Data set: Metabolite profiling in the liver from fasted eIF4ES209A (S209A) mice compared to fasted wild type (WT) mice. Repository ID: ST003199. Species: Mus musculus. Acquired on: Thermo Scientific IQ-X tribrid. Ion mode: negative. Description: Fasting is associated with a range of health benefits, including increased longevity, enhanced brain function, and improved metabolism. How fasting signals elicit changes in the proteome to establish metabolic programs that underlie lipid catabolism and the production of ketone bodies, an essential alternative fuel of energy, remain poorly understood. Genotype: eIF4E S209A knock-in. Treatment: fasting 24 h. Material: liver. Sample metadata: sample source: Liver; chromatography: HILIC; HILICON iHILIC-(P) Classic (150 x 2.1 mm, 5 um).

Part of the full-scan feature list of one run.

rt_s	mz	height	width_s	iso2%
558	517.141	8.2e3	12	-
558	271.105	8.1e3	6	-
560	269.091	2.0e4	9	-
560	928.105	1.5e4	6	-
560	234.062	1.4e4	6	-
560	320.081	8.7e3	6	-
560	91.025	7.6e3	9	-
562	465.150	7.7e4	8	-
562	828.208	2.1e4	8	-
562	926.184	1.5e4	6	-
562	563.127	1.1e4	8	-
562	406.092	8.9e3	8	-
563	384.032	4.5e4	12	-
563	282.084	1.4e4	9	-
563	90.512	1.4e4	9	-
563	607.105	1.2e4	9	-
563	307.151	1.1e4	12	-
563	90.514	1.0e4	9	-
565	350.091	1.3e5	9	-
565	149.009	4.5e4	11	-
565	460.027	4.5e4	9	-
565	250.062	4.1e4	9	-
565	747.090	2.3e4	9	-
565	318.119	1.8e4	11	-
565	388.047	1.5e4	9	-
565	823.085	1.3e4	8	-
565	400.006	9.6e3	9	-
565	357.089	9.3e3	9	-
565	845.065	8.9e3	6	-
565	150.042	7.9e3	9	-
565	669.134	7.6e3	8	-
566	118.999	4.6e4	11	-
566	103.004	4.4e4	25	-
566	316.034	4.0e4	9	-
566	536.068	2.1e4	8	-
566	482.009	1.8e4	11	-
566	298.093	1.6e4	11	-
566	357.070	9.2e3	11	-
566	434.087	7.9e3	8	-
568	378.086	2.8e4	9	-
568	150.971	2.2e4	11	-
568	554.136	2.1e4	11	-
568	766.052	1.3e4	8	-
568	665.214	9.6e3	16	-
568	579.986	7.5e3	9	-
569	241.059	1.8e4	9	-
569	199.001	1.6e4	9	-
569	272.000	1.4e4	9	-
569	383.062	9.7e3	9	-
569	380.102	7.9e3	13	-
569	485.101	7.8e3	8	-
571	356.999	2.3e4	9	-
571	158.009	1.6e4	31	-
571	358.948	1.1e4	8	-
571	280.013	1.0e4	16	-
571	373.100	8.6e3	6	-
572	652.171	8.9e4	9	10
572	325.582	4.1e4	9	-
572	254.034	2.0e4	9	-
572	149.986	1.3e4	9	-
572	93.019	1.2e4	20	-
572	661.073	8.9e3	8	-
574	298.024	9.9e4	9	-
574	284.978	4.1e4	9	-
574	84.009	3.3e4	283	-
574	168.963	2.7e4	9	-
574	226.039	2.5e4	9	-
574	392.077	1.7e4	11	-
574	316.104	1.4e4	11	-
574	275.088	8.9e3	6	-
574	252.490	8.9e3	11	-
574	78.960	8.8e3	9	-
574	621.037	7.9e3	6	-
576	332.110	8.4e4	8	-
576	570.963	3.4e4	9	16
576	264.474	3.2e4	9	-
576	422.087	3.1e4	9	-
576	625.936	2.9e4	9	19
576	587.979	2.3e4	9	17
576	407.064	2.3e4	9	-
576	499.115	2.3e4	9	-
576	516.973	2.2e4	6	-
576	545.968	1.8e4	9	-
576	74.994	1.7e4	27	-
576	197.895	1.6e4	17	-
576	325.071	1.3e4	8	-
576	549.940	1.3e4	9	-
576	647.917	1.2e4	9	-
576	723.912	1.1e4	9	-
576	543.938	1.0e4	6	-
576	282.098	8.8e3	38	-
576	331.070	8.8e3	13	-
576	564.063	8.7e3	8	-
576	317.146	8.0e3	8	-
576	392.903	7.7e3	8	-
577	317.099	5.9e4	9	-
577	170.997	3.3e4	33	-
577	369.067	2.8e4	8	-
577	194.906	1.9e4	19	-
577	288.084	1.7e4	13	-
